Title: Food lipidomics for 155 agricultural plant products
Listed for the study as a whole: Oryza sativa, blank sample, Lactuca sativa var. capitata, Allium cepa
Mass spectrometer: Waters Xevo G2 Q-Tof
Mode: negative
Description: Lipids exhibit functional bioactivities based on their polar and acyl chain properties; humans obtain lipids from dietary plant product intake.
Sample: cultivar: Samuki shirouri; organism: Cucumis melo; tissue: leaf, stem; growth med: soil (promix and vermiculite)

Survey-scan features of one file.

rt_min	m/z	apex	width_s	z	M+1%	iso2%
11.01	162.8907	3.0e2	2	-	-	-
11.01	139.0077	2.8e2	2	-	-	-
11.01	318.7183	2.5e2	1	-	-	-
11.01	134.0351	2.4e2	2	-	-	-
11.02	672.4683	3.1e2	7	-	-	-
11.02	157.9317	2.3e2	2	-	-	-
11.02	754.4357	2.0e2	4	-	-	-
11.02	694.4628	2.0e2	2	-	-	-
11.03	320.7176	3.2e2	2	-	-	-
11.03	144.8794	3.9e2	2	-	-	-
11.03	159.9774	2.6e2	1	-	-	-
11.03	756.4470	2.0e2	2	-	-	-
11.04	142.8866	2.6e2	1	-	-	-
11.05	299.2051	6.7e2	3	-	-	-
11.05	127.0510	2.0e2	1	-	-	-
11.05	671.4664	7.1e2	6	-	-	-
11.05	756.4374	5.5e2	2	-	-	-
11.05	732.4548	3.1e2	2	-	-	-
11.05	199.8054	3.3e2	5	-	-	-
11.06	231.9342	2.8e2	2	-	-	-
11.06	101.9343	2.8e2	3	-	-	-
11.06	107.0260	2.1e2	2	-	-	-
11.06	754.4272	2.0e2	3	-	-	-
11.07	139.0055	2.1e2	2	-	-	-
11.07	695.4613	4.6e2	4	-	-	-
11.08	219.8446	6.0e2	3	-	-	-
11.08	187.9375	2.9e2	1	-	-	-
11.08	106.0420	2.2e2	4	-	-	-
11.09	758.4454	3.4e2	2	-	-	-
11.10	127.0510	2.5e2	2	-	-	-
11.10	124.0534	4.3e2	2	-	-	-
11.10	134.0340	2.4e2	2	-	-	-
11.11	299.1998	6.5e2	3	-	-	-
11.11	672.4655	3.6e2	3	-	-	-
11.11	195.8113	4.6e2	5	-	-	-
11.11	698.4738	2.9e2	2	-	-	-
11.11	112.9953	2.3e2	3	-	-	-
11.12	100.9360	6.8e2	2	-	-	-
11.13	142.8815	4.0e2	2	-	-	-
11.13	324.7138	2.4e2	1	-	-	-
11.13	732.4508	2.0e2	2	-	-	-
11.14	136.0538	2.3e2	4	-	-	-
11.14	123.0569	2.0e2	3	-	-	-
11.14	693.4485	5.4e2	4	-	-	-
11.14	221.8425	3.4e2	6	-	-	-
11.14	485.2779	2.6e2	1	-	-	-
11.14	191.8609	2.0e2	2	-	-	-
11.14	134.0374	2.0e2	2	-	-	-
11.16	144.8802	5.7e2	2	-	-	-
11.16	672.4760	2.4e2	4	-	-	-
11.16	199.8076	3.9e2	4	-	-	-
11.16	187.9438	2.2e2	3	-	-	-
11.16	299.2040	4.6e2	2	-	-	-
11.16	732.4475	2.7e2	5	-	-	-
11.18	159.9762	2.3e2	1	-	-	-
11.18	136.0508	2.0e2	3	-	-	-
11.18	106.0451	2.0e2	2	-	-	-
11.19	695.4675	4.1e2	3	-	-	-
11.19	492.1071	2.6e2	1	-	-	-
11.20	694.4466	2.3e2	2	-	-	-
11.20	693.4526	6.7e2	6	-	-	-
11.21	100.9278	5.4e2	2	-	-	-
11.21	221.8473	3.6e2	2	-	-	-
11.21	144.8846	3.1e2	2	-	-	-
11.21	127.0513	2.1e2	2	-	-	-
11.21	697.4914	2.2e2	2	-	-	-
11.22	672.4703	3.0e2	5	-	-	-
11.22	699.4990	2.6e2	4	-	-	-
11.23	142.8845	2.7e2	3	-	-	-
11.23	754.4359	2.1e2	2	-	-	-
11.24	937.5179	5.0e2	2	-	-	-
11.24	123.0556	3.3e2	3	-	-	-
11.24	756.4458	2.1e2	4	-	-	-
11.25	324.7164	2.1e2	4	-	-	-
11.25	320.7192	5.2e2	1	-	-	-
11.25	219.8453	4.3e2	4	-	-	-
11.25	136.0531	1.9e2	4	-	-	-
11.26	697.4853	4.9e2	2	-	-	-
11.26	485.2859	2.5e2	1	-	-	-
11.26	322.7222	3.2e2	3	-	-	-
11.26	101.9343	3.0e2	2	-	-	-
11.26	221.8415	2.1e2	3	-	-	-
11.27	691.4367	5.8e2	2	-	-	-
11.27	494.1060	2.3e2	2	-	-	-
11.27	937.5317	3.3e2	2	-	-	-
11.27	951.5165	2.3e2	2	-	-	-
11.28	146.9651	3.7e2	2	-	-	-
11.28	106.0383	2.8e2	2	-	-	-
11.28	756.4382	2.6e2	2	-	-	-
11.29	199.8051	3.6e2	1	-	-	-
11.29	322.7144	3.2e2	3	-	-	-
11.29	670.4560	5.6e2	2	-	-	-
11.29	144.8806	5.0e2	5	-	-	-
11.29	754.4333	2.6e2	2	-	-	-
11.29	694.4657	2.0e2	2	-	-	-
11.30	195.8074	3.8e2	3	-	-	-
11.30	697.4880	3.3e2	4	-	-	-
11.30	732.4496	3.8e2	1	-	-	-
11.30	142.8799	3.0e2	5	-	-	-
11.31	320.7167	3.1e2	7	-	-	-
11.31	139.0067	2.5e2	3	-	-	-
11.31	261.8906	2.1e2	2	-	-	-
11.31	255.8217	2.0e2	3	-	-	-
11.32	146.9663	3.7e2	6	-	-	-
11.32	695.4614	3.5e2	11	-	-	-
11.32	494.1123	2.2e2	2	-	-	-
11.33	432.6355	2.8e2	2	-	-	-
11.33	219.8488	3.8e2	2	-	-	-
11.33	672.4637	2.8e2	6	-	-	-
11.33	137.0360	2.6e2	1	-	-	-
11.33	123.0538	2.2e2	2	-	-	-
11.34	937.5260	5.1e2	2	1	73	-
11.34	693.4573	5.2e2	3	-	-	-
11.34	124.0529	2.3e2	2	-	-	-
11.35	195.8126	7.3e2	3	-	-	-
11.35	732.4573	2.4e2	2	-	-	-
11.35	692.4461	2.4e2	2	-	-	-
11.35	160.8950	2.3e2	1	-	-	-
11.35	221.8418	2.2e2	3	-	-	-
11.36	693.4455	5.3e2	3	1	33	-
11.36	937.5410	4.3e2	2	-	-	-
11.36	137.0076	2.6e2	1	-	-	-
11.36	324.7149	2.1e2	3	-	-	-
11.36	670.4527	5.2e2	7	-	-	-
11.36	691.4389	4.6e2	5	-	-	-
11.36	322.7194	3.8e2	1	-	-	-
11.37	136.0516	3.0e2	2	-	-	-
11.37	125.0376	2.0e2	1	-	-	-
11.38	159.9769	2.6e2	3	-	-	-
11.38	243.9049	2.2e2	3	-	-	-
11.38	695.4776	6.9e2	2	-	-	-
11.38	107.0256	2.0e2	2	-	-	-
11.39	144.8862	3.1e2	2	-	-	-
11.39	692.4574	3.1e2	1	-	-	-
11.39	106.0413	3.0e2	3	-	-	-
11.39	199.8019	2.5e2	2	-	-	-
11.39	299.2062	5.1e2	2	-	-	-
11.39	219.8425	3.2e2	3	-	-	-
11.40	187.9447	2.6e2	2	-	-	-
11.40	124.0525	2.5e2	3	-	-	-
11.41	142.8825	3.1e2	3	-	-	-
11.42	219.8460	5.1e2	6	-	-	-
11.42	692.4341	2.6e2	2	-	-	-
11.42	733.4473	3.2e2	2	-	-	-
11.43	121.0383	2.4e2	1	-	-	-
11.43	243.8986	2.6e2	1	-	-	-
11.44	324.7115	2.9e2	1	-	-	-
11.44	939.5231	2.1e2	2	-	-	-
11.44	732.4543	2.8e2	3	-	-	-
11.44	136.0539	2.4e2	2	-	-	-
11.44	255.8200	1.9e2	3	-	-	-
11.45	937.5333	3.0e2	3	-	-	-
11.45	134.0403	2.6e2	2	-	-	-
11.45	162.8898	2.0e2	2	-	-	-
11.45	195.8092	5.4e2	6	-	-	-
11.45	137.0100	4.2e2	2	-	-	-
11.45	754.4195	2.5e2	3	-	-	-
11.45	221.8457	2.3e2	3	-	-	-
11.46	734.4711	2.0e2	2	-	-	-
11.46	142.8836	4.4e2	3	-	-	-
11.46	320.7200	3.3e2	3	-	-	-
11.46	300.2088	2.0e2	1	-	-	-
11.46	136.0499	2.0e2	3	-	-	-
11.47	691.4328	3.3e2	3	-	-	-
11.47	673.4838	3.2e2	2	-	-	-
11.47	695.4684	2.7e2	3	-	-	-
11.47	696.4781	2.1e2	2	-	-	-
11.48	199.8022	3.0e2	2	-	-	-
11.48	187.9450	2.1e2	2	-	-	-
11.48	124.0547	2.0e2	1	-	-	-
11.48	732.4539	3.5e2	2	-	-	-
11.49	670.4552	5.4e2	9	-	-	-
11.49	127.0538	2.9e2	2	-	-	-
11.49	755.4396	2.4e2	1	-	-	-
11.49	101.9350	1.9e2	3	-	-	-
11.49	938.5263	3.3e2	1	-	-	-
11.50	106.0407	6.8e2	1	-	-	-
11.50	299.2049	6.6e2	5	-	-	-
11.51	159.8939	2.0e2	1	-	-	-
11.51	756.4244	2.5e2	2	-	-	-
11.51	231.9374	2.5e2	2	-	-	-
11.52	221.8434	3.0e2	2	-	-	-
11.52	696.4644	2.5e2	2	-	-	-
11.53	693.4604	5.1e2	2	-	-	-
11.53	756.4605	3.2e2	1	-	-	-
11.53	698.4688	3.2e2	2	-	-	-
11.55	107.0267	3.0e2	1	-	-	-
11.55	187.9426	2.4e2	3	-	-	-
11.55	324.7144	2.2e2	3	-	-	-
11.56	181.9340	2.2e2	1	-	-	-
11.56	322.7146	7.1e2	3	-	-	-
11.56	937.5176	2.3e2	2	-	-	-
11.56	162.8402	2.1e2	2	-	-	-
11.56	732.4505	2.3e2	2	-	-	-
11.57	693.4487	5.4e2	3	-	-	-
11.57	299.2009	6.7e2	6	-	-	-
11.57	146.9664	4.8e2	3	-	-	-
11.57	123.0587	2.2e2	2	-	-	-
11.58	150.0663	2.8e2	1	-	-	-
11.58	101.9359	2.4e2	3	-	-	-
